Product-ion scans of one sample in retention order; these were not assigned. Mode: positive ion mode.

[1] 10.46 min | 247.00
119.0857 [10000], 143.0855 [6606], 145.1017 [6431], 145.1004 [5591], 128.0613 [5508], 105.0693 [5366], 133.1020 [5347], 81.0700 [5312], 159.1178 [5171], 147.0824 [5161], 157.1008 [5005], 98.9837 [4866], 131.0871 [4495], 143.0867 [4309], 91.0538 [4277], 157.1021 [4248], 171.1148 [4236], 131.0848 [4231], 143.0831 [4067], 129.0703 [3967], 135.0800 [3889], 95.0858 [3857], 121.0996 [3774], 155.0852 [3667], 143.0843 [3523], 143.0879 [3523], 173.0973 [3474], 142.0766 [3416], 107.0861 [3313], 145.1041 [3313], 145.1029 [3308], 121.1030 [3289], 109.1018 [3271], 175.1129 [3271], 147.0800 [3176], 141.0689 [3164]

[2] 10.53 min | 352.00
59.0309 [10000], 119.0846 [6421], 105.0704 [5767], 157.1021 [5215], 119.0868 [5078], 73.0459 [4814], 145.1030 [4761], 157.0996 [4722], 135.0813 [4648], 99.0609 [4614], 85.0642 [4529], 145.1018 [4448], 159.1179 [4421], 121.0626 [4302], 173.1337 [4290], 73.0477 [4248], 133.1009 [4236], 81.0701 [4148], 59.0325 [4136], 143.0868 [4102], 189.0912 [4089], 123.0807 [4082], 121.1008 [3936], 157.1009 [3889], 161.0959 [3877], 69.0697 [3862], 131.0849 [3843], 173.0961 [3831], 59.0341 [3811], 121.0649 [3784], 147.0801 [3723], 145.1005 [3657], 171.1175 [3657], 137.0954 [3630], 161.0947 [3564], 169.1026 [3564]

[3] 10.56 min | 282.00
119.0857 [10000], 145.1005 [8398], 143.0855 [7378], 107.0862 [6870], 145.0992 [6406], 171.1175 [6074], 143.0867 [5972], 167.0361 [5947], 169.1012 [5928], 171.1161 [5742], 157.0995 [5698], 133.0996 [5674], 147.0812 [5547], 143.0843 [5420], 167.0335 [5405], 121.1019 [5176], 183.1153 [5073], 109.0635 [4973], 159.1178 [4954], 145.1017 [4932], 145.1029 [4912], 119.0879 [4878], 167.0348 [4817], 95.0858 [4636], 171.1188 [4614], 81.0691 [4575], 131.0848 [4575], 147.1171 [4507], 159.1165 [4365], 157.1008 [4290], 121.0648 [4189], 171.1148 [4026], 157.1034 [3994], 105.0704 [3987], 133.1032 [3987], 91.0548 [3960]

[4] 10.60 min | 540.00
271.0595 [10000], 271.0579 [5137], 271.0612 [4648], 271.0562 [3884], 271.0629 [3423], 271.0646 [3408], 511.2645 [2822], 149.0992 [2727], 149.0954 [2539], 145.1005 [2268], 523.2581 [2200], 271.0545 [2194], 511.2299 [2155], 501.1948 [2109], 147.0454 [2080], 151.0756 [2058], 161.0946 [2041], 163.0758 [2041], 175.0739 [2041], 187.1109 [2041], 213.1253 [2041], 449.2288 [2041], 517.2509 [1962], 529.2460 [1962], 503.2232 [1956], 501.2085 [1921], 515.2222 [1917], 523.2301 [1904], 527.2221 [1887], 501.2245 [1882], 147.0441 [1848], 177.0900 [1848], 149.0979 [1814], 163.0745 [1814], 187.1123 [1814], 201.0892 [1814]

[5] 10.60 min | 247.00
133.1009 [10000], 143.0856 [8389], 143.0844 [7573], 119.0846 [7544], 157.1022 [7451], 145.1005 [7036], 131.0849 [6616], 128.0614 [6411], 55.0540 [6377], 159.1166 [6255], 105.0694 [6157], 159.0806 [6069], 129.0692 [5991], 142.0767 [5854], 145.0993 [5835], 91.0548 [5757], 145.1018 [5566], 173.0961 [5527], 98.9827 [5479], 117.0699 [5361], 119.0869 [5215], 93.0688 [5132], 79.0550 [4480], 159.0793 [4438], 141.0702 [4431], 159.1140 [4419], 143.0868 [4358], 81.0682 [4331], 131.0872 [4316], 173.1310 [4004], 105.0715 [3916], 141.0678 [3916], 155.0840 [3867], 173.0934 [3867], 145.1030 [3779], 95.0849 [3767]

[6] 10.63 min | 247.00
119.0857 [10000], 128.0614 [7954], 145.1006 [7671], 105.0705 [6880], 131.0860 [6465], 133.1021 [5923], 141.0702 [5918], 143.0856 [5737], 98.9858 [5420], 91.0548 [5352], 98.9837 [5103], 117.0688 [5103], 142.0791 [4917], 67.0536 [4905], 98.9817 [4834], 141.0690 [4788], 159.1166 [4746], 131.0837 [4629], 79.0541 [4600], 143.0868 [4595], 91.0529 [4456], 81.0692 [4429], 135.0789 [4255], 171.1176 [4243], 95.0849 [4097], 93.0708 [4062], 93.0678 [4050], 157.1009 [4028], 115.0549 [3904], 81.0710 [3843], 119.0835 [3823], 143.0832 [3726], 128.0637 [3711], 135.0813 [3691], 129.0692 [3684], 155.0866 [3657]

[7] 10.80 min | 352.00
59.0309 [10000], 119.0857 [5200], 121.1008 [4963], 145.1005 [4761], 159.1166 [4719], 133.1009 [4546], 145.1018 [4529], 171.1162 [4463], 93.0717 [4421], 135.0813 [4189], 161.0973 [4153], 119.0880 [3982], 93.0698 [3945], 59.0325 [3684], 143.0844 [3684], 183.1167 [3640], 107.0862 [3499], 131.0849 [3450], 175.1104 [3445], 195.1175 [3384], 199.1117 [3362], 95.0500 [3337], 135.0789 [3218], 173.0961 [3188], 95.0868 [3110], 151.0756 [3110], 343.1883 [3022], 133.1032 [3003], 159.1153 [2961], 201.1283 [2957], 161.0960 [2949], 175.1117 [2937], 187.1124 [2927], 169.0999 [2903], 155.0866 [2878], 255.1388 [2874]

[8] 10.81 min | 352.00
59.0309 [10000], 133.1020 [7310], 157.0995 [5283], 119.0857 [5078], 135.0812 [5073], 157.1008 [4753], 121.1019 [4597], 143.0855 [4434], 121.0996 [4346], 147.0813 [4177], 201.0906 [4102], 199.1116 [3960], 157.1021 [3953], 105.0694 [3933], 131.0848 [3918], 59.0325 [3831], 95.0858 [3728], 73.0459 [3701], 93.0697 [3694], 69.0689 [3633], 123.0807 [3628], 145.1029 [3621], 161.0946 [3613], 143.0843 [3579], 213.0910 [3560], 73.0485 [3457], 99.0629 [3438], 107.0862 [3411], 133.0997 [3403], 199.1102 [3396], 199.1145 [3396], 149.0954 [3384], 283.1686 [3362], 81.0700 [3342], 183.1153 [3328], 147.1147 [3296]

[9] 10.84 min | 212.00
174.0531 [10000], 119.0856 [7300], 105.0703 [6382], 131.0859 [6167], 91.0528 [6123], 174.0558 [5845], 91.0547 [5044], 81.0691 [4900], 117.0698 [4790], 174.0518 [4739], 128.0613 [4275], 133.1007 [4270], 145.1004 [4270], 117.0676 [4236], 143.0854 [4211], 174.0572 [4192], 141.0688 [4172], 174.0545 [4148], 207.0318 [4023], 207.0332 [4011], 79.0540 [3838], 93.0707 [3799], 119.0834 [3799], 129.0702 [3799], 207.0303 [3792], 115.0547 [3721], 55.0540 [3625], 207.0288 [3523], 121.1007 [3484], 67.0552 [3477], 142.0778 [3445], 155.0851 [3433], 93.0687 [3291], 81.0709 [3271], 107.0840 [3264], 129.0679 [3252]

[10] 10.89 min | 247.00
119.0857 [10000], 131.0849 [8198], 105.0704 [7236], 143.0868 [6768], 157.1009 [6748], 119.0880 [6313], 129.0703 [5854], 117.0688 [5547], 98.9827 [5518], 147.0801 [5493], 143.0844 [5371], 159.1179 [5366], 95.0858 [5229], 98.9847 [5225], 107.0862 [5220], 133.1020 [5122], 157.0996 [5024], 145.1005 [4863], 133.0997 [4841], 143.0856 [4836], 157.1034 [4734], 91.0548 [4607], 159.1192 [4595], 145.0993 [4568], 55.0540 [4541], 187.1124 [4453], 155.0853 [4387], 159.0806 [4353], 131.0884 [4253], 93.0707 [4238], 157.1021 [4231], 121.0649 [4104], 145.1018 [4065], 105.0683 [4023], 173.1297 [3965], 91.0529 [3743]

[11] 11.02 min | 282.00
133.1008 [10000], 271.0612 [6958], 145.1017 [6777], 119.0857 [6738], 145.1005 [6494], 131.0860 [6387], 159.0818 [6211], 143.0868 [6045], 119.0835 [5840], 149.0232 [5654], 107.0851 [5576], 143.0856 [5479], 159.0805 [5356], 105.0683 [5312], 145.0993 [5308], 159.1153 [5308], 159.1166 [5229], 169.1012 [5171], 157.1021 [5142], 181.1007 [4775], 157.1009 [4666], 142.0767 [4507], 133.1044 [4451], 171.1162 [4368], 195.1175 [4353], 93.0698 [4319], 135.0789 [4224], 121.0626 [4194], 55.0533 [4062], 91.0529 [4062], 121.1019 [4036], 155.0840 [4036], 117.0710 [3960], 173.1337 [3945], 142.0779 [3933], 145.1042 [3850]

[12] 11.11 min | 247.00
147.0553 [10000], 98.9827 [8662], 119.0857 [8350], 143.0844 [7944], 98.9848 [6646], 157.1009 [6646], 133.1009 [6597], 131.0849 [6509], 105.0694 [5815], 91.0529 [5752], 147.0541 [5728], 142.0779 [5542], 119.0880 [5503], 143.0856 [5439], 145.1018 [5439], 141.0702 [5425], 145.1005 [5210], 147.0578 [5156], 128.0614 [5098], 147.0529 [4883], 147.0566 [4612], 107.0851 [4607], 129.0692 [4497], 143.0868 [4402], 121.1008 [4299], 159.1166 [4299], 119.0835 [4153], 147.0516 [4019], 67.0544 [3992], 145.0993 [3838], 157.1022 [3755], 147.1160 [3699], 142.0767 [3672], 117.0710 [3667], 135.0801 [3640], 141.0690 [3628]

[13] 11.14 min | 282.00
119.0858 [10000], 157.0997 [7915], 131.0861 [7554], 173.0962 [7388], 145.1006 [7139], 145.0994 [6289], 133.1010 [6191], 145.1019 [5708], 143.0832 [5347], 105.0695 [5166], 159.1154 [5151], 157.1010 [5088], 143.0845 [5068], 159.1180 [4900], 147.1161 [4880], 81.0701 [4746], 161.0948 [4666], 173.1311 [4653], 105.0716 [4580], 143.0869 [4512], 143.0857 [4485], 155.0854 [4451], 135.0802 [4399], 173.1325 [4392], 197.0953 [4338], 171.0803 [4331], 185.0940 [4319], 107.0852 [4312], 171.1190 [4211], 121.1020 [4185], 183.1155 [4185], 123.0808 [4092], 159.0833 [4092], 119.0836 [3997], 107.0873 [3992], 69.0698 [3977]

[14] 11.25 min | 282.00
119.0847 [10000], 157.1010 [6895], 145.1006 [6396], 81.0692 [6128], 105.0695 [5850], 145.0994 [5835], 143.0845 [5771], 131.0850 [5732], 169.1000 [5674], 142.0768 [5615], 155.0854 [5347], 107.0852 [5303], 133.1010 [5190], 91.0530 [4971], 157.0997 [4971], 95.0849 [4919], 159.0820 [4822], 171.1177 [4802], 173.0962 [4788], 157.1023 [4697], 129.0704 [4541], 145.1031 [4490], 81.0710 [4470], 147.1161 [4451], 119.0869 [4417], 135.0814 [4307], 141.0691 [4214], 93.0698 [4163], 159.1167 [4111], 123.0808 [3987], 147.0814 [3987], 159.0794 [3967], 121.0638 [3955], 105.0716 [3916], 145.1019 [3916], 93.0679 [3882]

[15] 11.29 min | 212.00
119.0858 [10000], 105.0694 [6245], 91.0539 [6147], 145.1018 [5918], 55.0540 [5732], 129.0692 [5732], 119.0835 [5703], 165.0704 [5586], 105.0715 [5308], 131.0849 [5298], 95.0849 [4885], 77.0385 [4622], 133.0997 [4536], 207.0335 [4453], 77.0367 [4307], 93.0698 [4307], 107.0862 [4192], 117.0688 [4124], 133.1033 [3955], 128.0614 [3936], 141.0690 [3894], 207.0320 [3875], 115.0549 [3855], 91.0558 [3774], 145.1006 [3665], 67.0536 [3638], 159.1166 [3606], 143.0844 [3599], 157.1009 [3572], 77.0402 [3464], 129.0715 [3442], 119.0880 [3423], 81.0682 [3411], 79.0550 [3389], 121.1008 [3342], 131.0872 [3342]

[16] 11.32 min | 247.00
119.0857 [10000], 145.1004 [7666], 133.1020 [6572], 131.0848 [6318], 129.0691 [5513], 145.1017 [5205], 105.0704 [4983], 143.0843 [4917], 91.0538 [4912], 105.0683 [4778], 145.1029 [4351], 81.0700 [4233], 143.0855 [4233], 159.1178 [4177], 121.1007 [4172], 141.0689 [4146], 95.0858 [3872], 157.1008 [3711], 107.0851 [3672], 145.0992 [3611], 93.0697 [3516], 131.0871 [3501], 119.0890 [3345], 157.1021 [3245], 157.0982 [3240], 171.1188 [3232], 128.0613 [3218], 161.0985 [3188], 115.0526 [3171], 117.0698 [3149], 133.0996 [3083], 119.0835 [3066], 143.0831 [3040], 159.1152 [3040], 157.0995 [3022], 98.9847 [2834]

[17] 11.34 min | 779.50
158.1168 [10000], 748.4862 [3621], 749.4832 [2676], 590.3916 [2539], 590.3867 [2322], 749.1731 [2119], 748.4722 [2039], 749.1564 [1892], 590.3990 [1887], 749.1647 [1694], 749.4915 [1689], 748.4974 [1593], 751.3672 [1467], 757.3368 [1462], 747.3253 [1442], 591.3962 [1416], 749.2764 [1401], 748.4639 [1340], 771.2982 [1265], 745.3376 [1245], 751.3169 [1245]

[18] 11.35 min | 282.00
119.0858 [10000], 133.1009 [7202], 55.0540 [6841], 159.1166 [6323], 159.1179 [6284], 157.1009 [6211], 157.0996 [6157], 145.1018 [5962], 143.0844 [5825], 135.0813 [5703], 185.1314 [5391], 93.0708 [5352], 147.1172 [5205], 145.1006 [5142], 171.1162 [5137], 143.0868 [5029], 119.0880 [4895], 143.0856 [4819], 131.0872 [4771], 131.0849 [4763], 161.0960 [4612], 145.0993 [4561], 121.1020 [4524], 161.0947 [4373], 105.0684 [4302], 107.0862 [4290], 91.0549 [4258], 81.0701 [4250], 171.1176 [4143], 145.1030 [4138], 105.0715 [4087], 121.0638 [4067], 157.0983 [4067], 173.1324 [4055], 143.0880 [4004], 183.1168 [3923]

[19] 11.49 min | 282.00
119.0857 [10000], 131.0860 [6836], 133.1020 [6230], 145.1005 [6230], 145.1017 [5947], 143.0868 [5801], 171.1175 [5361], 169.0999 [5273], 143.0843 [5000], 133.1044 [4924], 159.1153 [4866], 159.0818 [4841], 157.1008 [4670], 133.0997 [4631], 119.0835 [4575], 81.0700 [4512], 157.1021 [4468], 155.0853 [4421], 145.0993 [4346], 145.1030 [4314], 105.0715 [4270], 183.1153 [4226], 149.0231 [4163], 185.1327 [4087], 183.1167 [4011], 121.1008 [3960], 159.1165 [3821], 55.0540 [3711], 195.1174 [3679], 141.0713 [3611], 173.1310 [3528], 171.1188 [3489], 143.0855 [3420], 157.0995 [3420], 195.1189 [3413], 155.0840 [3394]

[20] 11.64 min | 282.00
133.1019 [10000], 145.1004 [8862], 119.0867 [8765], 119.0845 [8213], 143.0854 [6567], 157.0994 [6035], 145.1029 [5459], 145.1016 [5161], 157.1020 [5151], 157.1033 [5151], 105.0693 [5107], 171.1174 [5088], 93.0687 [4985], 159.1177 [4912], 133.0996 [4885], 55.0540 [4878], 131.0847 [4836], 143.0842 [4805], 131.0871 [4790], 147.0812 [4390], 81.0700 [4363], 159.1165 [4355], 107.0861 [4282], 155.0851 [4187], 145.0992 [4019], 121.1007 [3943], 169.1011 [3916], 171.1160 [3901], 169.0997 [3889], 149.0243 [3875], 147.0799 [3862], 95.0858 [3835], 105.0714 [3699], 147.1158 [3660], 183.1179 [3660], 79.0549 [3645]

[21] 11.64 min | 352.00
59.0309 [10000], 157.0994 [6782], 95.0848 [6118], 173.0946 [5894], 73.0459 [5806], 119.0856 [5728], 59.0332 [5366], 121.1007 [5293], 157.1020 [5181], 169.1011 [5073], 59.0489 [4766], 159.1152 [4719], 197.1337 [4609], 149.0953 [4375], 187.1122 [4250], 73.0476 [4167], 157.1007 [4102], 145.1004 [4050], 173.0973 [3992], 173.1349 [3887], 173.0959 [3699], 119.0834 [3542], 149.0965 [3542], 157.1033 [3542], 133.1019 [3489], 145.0992 [3464], 135.0788 [3457], 143.0867 [3450], 183.1166 [3391], 121.1029 [3352], 147.1171 [3320], 147.1158 [3301], 297.1863 [3274], 119.0879 [3269], 311.3106 [3250], 171.1160 [3230]

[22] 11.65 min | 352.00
59.0309 [10000], 119.0856 [6348], 157.1008 [6108], 131.0859 [5347], 133.1008 [4841], 157.1021 [4836], 145.1017 [4824], 59.0325 [4690], 59.0489 [4592], 145.1004 [4575], 121.1030 [4114], 183.1166 [3979], 121.1007 [3865], 145.0992 [3804], 119.0834 [3799], 147.0800 [3696], 171.1161 [3604], 73.0476 [3574], 171.1187 [3574], 177.0900 [3398], 171.1174 [3337], 159.1191 [3296], 121.0648 [3215], 143.0867 [3191], 143.0855 [3167], 107.0851 [3083], 159.1178 [3059], 131.0836 [3040], 145.1029 [3040], 159.1152 [3040], 69.0697 [2979], 109.0645 [2827], 121.0985 [2798], 73.0459 [2773], 343.1881 [2773], 241.1220 [2725]

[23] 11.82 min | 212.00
77.0385 [10000], 105.0695 [8608], 133.0645 [7837], 119.0847 [7397], 207.0322 [6865], 91.0540 [6440], 67.0537 [5918], 79.0542 [5889], 141.0703 [4980], 133.0669 [4917], 95.0849 [4753], 93.0699 [4617], 207.0336 [4583], 73.0469 [4575], 119.0870 [4556], 55.0541 [4487], 129.0681 [4226], 141.0691 [4143], 81.0711 [4041], 207.0307 [3999], 131.0862 [3987], 107.0852 [3794], 57.0695 [3706], 133.1010 [3638], 117.0689 [3616], 55.0526 [3555], 77.0367 [3425], 128.0615 [3376], 145.1019 [3369], 55.0556 [3274], 93.0718 [3179], 77.0403 [3145], 207.0351 [3137], 105.0726 [2979], 79.0524 [2952], 133.0621 [2910]

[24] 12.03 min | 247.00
133.1010 [10000], 119.0858 [8926], 98.9838 [8232], 145.1019 [7983], 143.0857 [5469], 119.0836 [5317], 91.0530 [5264], 131.0861 [5186], 105.0716 [4675], 121.0998 [4675], 117.0700 [4585], 119.0881 [4192], 147.1173 [4177], 145.1031 [4133], 145.1006 [4126], 189.1644 [3865], 189.1616 [3635], 91.0549 [3628], 105.0695 [3589], 147.1161 [3582], 95.0849 [3577], 107.0842 [3569], 121.1020 [3535], 67.0536 [3530], 159.1180 [3484], 128.0627 [3477], 58.0644 [3398], 147.1185 [3313], 159.1167 [3269], 58.0659 [3228], 157.1023 [3223], 187.1460 [3208], 57.0711 [3203], 142.0768 [3196], 129.0693 [3188], 191.1428 [3188]

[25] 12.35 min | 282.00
119.0858 [10000], 145.1018 [8574], 145.1006 [6499], 131.0861 [6357], 81.0692 [6196], 157.1010 [6147], 105.0695 [5894], 159.1154 [5610], 133.0998 [5586], 107.0862 [5527], 157.1022 [5288], 171.1176 [4856], 119.0836 [4709], 133.1021 [4683], 197.1340 [4675], 129.0704 [4502], 133.0644 [4475], 55.0541 [4460], 145.0994 [4419], 157.1035 [4399], 157.0997 [4392], 93.0708 [4363], 121.1020 [4363], 131.0838 [4329], 183.1182 [4280], 143.0869 [4275], 95.0849 [4246], 95.0869 [4226], 145.1031 [4155], 159.1167 [4121], 91.0539 [4026], 147.1160 [3984], 173.1338 [3977], 169.1000 [3970], 169.1026 [3943], 123.0819 [3936]

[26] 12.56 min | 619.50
598.3221 [10000], 598.3295 [5635], 598.3171 [5088], 598.3370 [3743], 599.3259 [3516], 599.3209 [3318], 599.3309 [3311], 589.2760 [2776], 83.0491 [2471], 587.2540 [2212], 302.1999 [2166], 599.3359 [2073], 302.1946 [1907], 605.3062 [1907], 595.2459 [1860], 147.0800 [1854], 613.3388 [1702], 605.2911 [1676], 603.3195 [1663], 597.2642 [1655], 581.2751 [1649], 607.2987 [1622]

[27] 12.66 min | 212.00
55.0541 [10000], 95.0869 [9619], 81.0692 [9565], 67.0537 [9233], 95.0840 [7231], 81.0711 [6187], 119.0847 [5864], 109.1020 [5254], 91.0549 [5205], 67.0553 [4897], 55.0526 [4729], 133.1022 [4404], 77.0385 [4209], 69.0698 [4197], 83.0845 [3970], 55.0556 [3948], 129.0693 [3806], 79.0542 [3645], 73.0460 [3552], 121.1021 [3506], 133.0998 [3413], 115.0539 [3296], 165.0693 [3296], 142.0781 [3291], 91.0530 [3262], 107.0863 [3181], 207.0322 [3098], 175.1497 [3076], 145.0994 [3035], 105.0685 [2913], 169.1014 [2791], 69.0681 [2717], 119.0870 [2717], 93.0708 [2710], 95.0889 [2664], 81.0729 [2588]

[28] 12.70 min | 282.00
145.1006 [10000], 279.0916 [9570], 201.0473 [8228], 119.0857 [7847], 131.0860 [6646], 95.0849 [6084], 121.0649 [5986], 143.0856 [5815], 145.1030 [5522], 157.1022 [5376], 133.1021 [5312], 201.0516 [5205], 105.0694 [5171], 169.1013 [5068], 107.0852 [5020], 155.0853 [5020], 121.1019 [5015], 93.0708 [4668], 171.1176 [4573], 135.0813 [4387], 279.1001 [4382], 147.1172 [4299], 79.0532 [4202], 159.1166 [4094], 135.1169 [3940], 173.0961 [3940], 129.0680 [3916]

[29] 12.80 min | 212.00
55.0541 [10000], 95.0849 [9263], 67.0536 [8750], 95.0869 [6621], 81.0701 [6104], 77.0385 [5283], 91.0539 [5210], 128.0615 [4688], 207.0336 [4619], 55.0556 [4485], 207.0321 [4397], 69.0707 [4177], 93.0698 [4167], 207.0292 [3906], 105.0705 [3848], 119.0847 [3809], 81.0683 [3796], 109.0988 [3738], 207.0307 [3645], 67.0562 [3606], 73.0469 [3589], 109.1009 [3506], 55.0526 [3438], 131.0850 [3259], 83.0854 [3213], 207.0351 [3159], 79.0542 [3154], 119.0869 [3142], 133.0998 [3142], 145.0994 [3066], 133.1022 [2876], 145.1006 [2830], 141.0703 [2800], 91.0520 [2732], 93.0718 [2715], 105.0726 [2644]

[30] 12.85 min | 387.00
147.1160 [10000], 145.1006 [9702], 159.1180 [7764], 133.1009 [7681], 135.0813 [7520], 173.1324 [7344], 171.1163 [6997], 81.0692 [6914], 121.1020 [6895], 157.1010 [6860], 119.0869 [6689], 95.0859 [6665], 131.0849 [6265], 107.0852 [6094], 159.1167 [5981], 147.1173 [5947], 121.0997 [5928], 119.0847 [5854], 149.0233 [5815], 149.0955 [5620], 133.0986 [5610], 159.1141 [5610], 145.1018 [5527], 135.1145 [5273], 159.1193 [5127], 173.1338 [5117], 175.1091 [5107], 109.1009 [5088], 157.0997 [5068], 123.1159 [5005], 201.1255 [4934], 173.1311 [4768], 133.1033 [4749], 157.1022 [4688], 161.1336 [4666], 135.1169 [4626]

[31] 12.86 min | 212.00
81.0692 [10000], 95.0849 [8535], 67.0536 [7900], 55.0533 [7480], 55.0548 [5796], 79.0532 [4951], 128.0615 [4819], 207.0321 [4658], 67.0553 [4607], 91.0539 [4414], 207.0336 [4409], 95.0869 [4402], 81.0710 [4329], 109.1009 [4246], 93.0698 [3979], 142.0768 [3574], 133.0998 [3530], 207.0306 [3374], 119.0847 [3306], 83.0864 [3132], 91.0559 [2864], 79.0551 [2859], 107.0852 [2815], 119.0869 [2803], 73.0460 [2791], 155.0841 [2776], 141.0715 [2759], 143.0857 [2759], 121.1009 [2739], 69.0698 [2615], 83.0845 [2610], 207.0292 [2598], 145.0994 [2534], 145.1006 [2534], 55.0571 [2527], 165.0679 [2527]

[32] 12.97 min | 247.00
119.0846 [10000], 98.9848 [8228], 131.0860 [7695], 131.0837 [7397], 145.1018 [6250], 129.0692 [6079], 67.0536 [5625], 95.0849 [5391], 133.1009 [5303], 91.0548 [5195], 121.0997 [4751], 91.0529 [4673], 105.0705 [4648], 115.0538 [4434], 128.0614 [4421], 95.0869 [4368], 55.0540 [4182], 141.0714 [4133], 119.0880 [4121], 143.0832 [4045], 98.9868 [4021], 145.1005 [4009], 117.0710 [3923], 81.0701 [3906], 79.0541 [3828], 107.0862 [3799], 69.0698 [3792], 143.0868 [3792], 93.0698 [3750], 157.1022 [3733], 131.0896 [3601], 143.0844 [3535], 98.9817 [3474], 159.1153 [3464], 55.0555 [3403], 165.0691 [3374]

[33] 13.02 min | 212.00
95.0849 [10000], 67.0536 [8979], 81.0692 [8843], 91.0549 [6631], 55.0548 [6284], 91.0530 [5415], 128.0615 [5063], 55.0533 [4866], 69.0690 [4741], 207.0321 [4604], 133.0998 [4507], 105.0695 [4429], 109.1020 [4402], 131.0850 [4304], 95.0829 [4126], 119.0858 [4055], 81.0711 [4028], 129.0693 [3977], 155.0854 [3970], 147.1161 [3962], 93.0698 [3938], 95.0869 [3833], 79.0533 [3826], 207.0307 [3787], 77.0385 [3767], 141.0703 [3740], 159.1154 [3728], 119.0836 [3538], 107.0863 [3533], 145.1019 [3433], 121.0639 [3428], 165.0679 [3420], 57.0687 [3225], 133.1022 [3210], 165.0692 [3186], 69.0707 [3093]

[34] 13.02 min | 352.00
59.0310 [10000], 119.0836 [6401], 145.0994 [6353], 119.0858 [5864], 145.1019 [5845], 121.1009 [5620], 73.0469 [5513], 133.0998 [5332], 95.0859 [4902], 107.0863 [4902], 59.0326 [4600], 131.0861 [4514], 157.1010 [4265], 195.1162 [4246], 147.1173 [4114], 147.1161 [4077], 159.1167 [4065], 171.1150 [4004], 133.1022 [3833], 173.1311 [3772], 149.0943 [3494], 145.1031 [3323], 341.0916 [3281], 81.0701 [3262], 159.1193 [3262], 135.0790 [3225], 107.0842 [3123], 91.0530 [3057], 99.0630 [3057], 93.0698 [3049], 157.1023 [3008], 173.1325 [2988], 157.0984 [2976], 173.0976 [2976], 173.1338 [2964], 169.1014 [2915]

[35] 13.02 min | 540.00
507.2560 [10000], 131.0698 [7407], 159.1167 [6011], 509.2505 [5957], 507.2537 [5767], 531.2415 [5522], 531.2392 [5176], 507.2468 [4946], 507.2606 [4890], 523.2727 [4836], 501.2730 [4817], 511.2674 [4773], 507.2629 [4553], 523.3030 [4543], 501.2456 [4526], 507.2514 [4517], 149.0968 [4434], 507.2445 [4397], 531.2368 [4324], 507.2721 [4087], 117.0899 [4050], 515.2946 [4023], 147.1173 [4014], 511.2720 [3987], 531.2509 [3977], 523.2424 [3870], 523.2377 [3823], 507.2583 [3777], 189.1279 [3767], 507.2675 [3723], 527.2953 [3677], 507.2697 [3667], 511.3020 [3667], 135.0802 [3650], 163.1111 [3650], 527.3000 [3650]

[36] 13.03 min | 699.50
147.0443 [10000], 671.2879 [4299], 677.1780 [3896], 147.0418 [3860], 665.2867 [3840], 271.0631 [3784], 671.3303 [3645], 661.1819 [3411], 675.3735 [3298], 681.3162 [3140], 677.1940 [3123], 665.3209 [3093], 677.3453 [2859], 663.3930 [2803], 693.3332 [2766], 671.3144 [2747], 673.2908 [2747], 669.3804 [2729], 689.2926 [2700], 691.2980 [2690], 678.1689 [2664], 691.3516 [2664], 682.3500 [2627], 686.3541 [2617], 671.3488 [2524], 693.3842 [2411], 675.3206 [2383], 685.3120 [2365], 663.3273 [2355]

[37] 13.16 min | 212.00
91.0539 [10000], 67.0536 [6914], 95.0859 [6782], 81.0701 [6348], 55.0548 [5786], 131.0849 [5718], 105.0694 [5493], 77.0385 [5361], 119.0880 [5337], 119.0858 [5317], 141.0702 [5127], 79.0541 [5083], 133.0997 [5000], 67.0553 [4968], 95.0839 [4766], 69.0689 [4246], 143.0856 [4214], 81.0683 [4131], 107.0852 [4011], 109.1019 [3979], 129.0692 [3955], 165.0691 [3892], 157.1022 [3860], 55.0533 [3833], 207.0350 [3662], 131.0872 [3638], 141.0714 [3613], 105.0715 [3535], 109.0998 [3423], 128.0626 [3379], 91.0558 [3328], 153.0689 [3308], 69.0706 [3188], 143.0820 [3174], 207.0335 [3162], 207.0320 [3157]

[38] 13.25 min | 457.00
236.1489 [10000], 119.0846 [7441], 236.1505 [6797], 455.2768 [6699], 133.1009 [6357], 147.1159 [5986], 121.1019 [5972], 441.2665 [5864], 147.0788 [5762], 147.1172 [5581], 159.1153 [5542], 149.0967 [5464], 161.0947 [5444], 201.1283 [5420], 161.0934 [5391], 135.0801 [5371], 441.2965 [5190], 145.1005 [5142], 441.2643 [5132], 145.1030 [5112], 171.1162 [5103], 161.0959 [5059], 451.2490 [4934], 109.1019 [4866], 451.2555 [4858], 441.2258 [4800], 135.1145 [4734], 443.2687 [4695], 149.0942 [4688], 161.0972 [4668], 123.0807 [4583], 143.0856 [4563], 109.0998 [4468], 173.1310 [4468], 121.0997 [4402], 236.1536 [4392]

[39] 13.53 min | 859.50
833.4719 [10000], 833.4601 [9038], 833.4778 [7148], 833.4543 [4988], 833.4837 [4077], 834.4709 [3899], 834.4650 [3694], 834.4768 [3440], 834.4827 [3369], 833.4395 [3306], 834.4532 [3037], 835.4734 [2458], 833.5014 [2191], 835.4587 [1885], 849.4530 [1873], 831.4316 [1580], 855.3876 [1567], 847.4111 [1560], 835.3495 [1548], 845.4012 [1528]

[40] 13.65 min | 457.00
133.1008 [10000], 147.1159 [8892], 121.1008 [8330], 157.1008 [7280], 145.0993 [6992], 131.0848 [6948], 159.1153 [6348], 159.1166 [6270], 107.0851 [6250], 145.1017 [6211], 135.1180 [6099], 109.1008 [5898], 81.0700 [5879], 119.0868 [5801], 159.1179 [5439], 197.1324 [5342], 157.0996 [5249], 149.0954 [5210], 147.1172 [5078], 453.2975 [5039], 95.0838 [5029], 133.0985 [5020], 119.0835 [4980], 135.0812 [4929], 161.1322 [4910], 173.1323 [4900], 173.0947 [4851], 173.1310 [4829], 95.0858 [4641], 133.1032 [4600], 159.1140 [4590], 121.1030 [4580], 145.1030 [4551], 69.0697 [4541], 161.1309 [4541], 145.1005 [4519]

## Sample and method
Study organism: Water
Run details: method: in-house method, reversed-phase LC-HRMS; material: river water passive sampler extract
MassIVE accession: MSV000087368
